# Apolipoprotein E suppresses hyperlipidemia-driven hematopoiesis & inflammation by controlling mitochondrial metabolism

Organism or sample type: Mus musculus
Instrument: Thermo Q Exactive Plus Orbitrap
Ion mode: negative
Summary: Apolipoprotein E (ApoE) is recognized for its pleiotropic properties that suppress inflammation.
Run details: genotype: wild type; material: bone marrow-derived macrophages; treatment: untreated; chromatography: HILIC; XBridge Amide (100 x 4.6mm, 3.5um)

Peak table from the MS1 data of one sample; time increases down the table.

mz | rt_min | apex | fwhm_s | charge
146.9662 | 0.12 | 2.9e6 | 28 | -
209.9493 | 0.12 | 1.6e6 | 10 | 1
61.0180 | 0.15 | 2.6e6 | 21 | -
61.9883 | 0.20 | 6.5e6 | 14 | -
60.0172 | 0.26 | 3.7e6 | 7 | -
119.0351 | 0.35 | 1.2e7 | 414 | -
60.0171 | 0.46 | 3.9e6 | 17 | -
61.0180 | 0.46 | 2.5e6 | 10 | -
61.9883 | 0.49 | 4.6e6 | 10 | -
61.9883 | 0.58 | 5.2e6 | 22 | -
60.0172 | 0.58 | 3.7e6 | 14 | -
136.8919 | 0.58 | 2.6e6 | 12 | -
130.0875 | 0.66 | 2.2e6 | 38 | -
60.0171 | 0.75 | 3.9e6 | 7 | -
116.9287 | 0.75 | 2.6e6 | 48 | -
61.9883 | 0.78 | 4.0e6 | 19 | -
65.0145 | 0.78 | 1.5e6 | 48 | -
60.0172 | 0.81 | 3.9e6 | 7 | -
60.0171 | 0.86 | 3.9e6 | 7 | -
130.0875 | 0.89 | 2.0e6 | 12 | -
89.0248 | 1.09 | 3.0e6 | 17 | -
60.0171 | 1.12 | 3.9e6 | 10 | -
130.0875 | 1.12 | 2.1e6 | 17 | -
61.9883 | 1.24 | 3.0e6 | 17 | -
61.0180 | 1.24 | 2.5e6 | 19 | -
141.0171 | 1.41 | 1.3e7 | 19 | -
60.0171 | 1.50 | 3.7e6 | 5 | -
130.0875 | 1.55 | 2.2e6 | 10 | -
60.0171 | 1.78 | 3.8e6 | 38 | -
61.0181 | 1.87 | 2.3e6 | 19 | -
61.0180 | 2.07 | 2.5e6 | 16 | -
89.0248 | 2.16 | 2.9e6 | 19 | -
116.9287 | 2.16 | 2.7e6 | 91 | -
60.0171 | 2.19 | 4.0e6 | 16 | -
65.0145 | 2.19 | 1.8e6 | 72 | -
265.0752 | 2.27 | 4.7e6 | 29 | 1
277.0075 | 2.27 | 1.5e6 | 54 | 1
241.0307 | 2.27 | 1.5e6 | 55 | 1
141.0172 | 2.47 | 1.5e7 | 62 | -
130.0875 | 2.56 | 2.3e6 | 34 | -
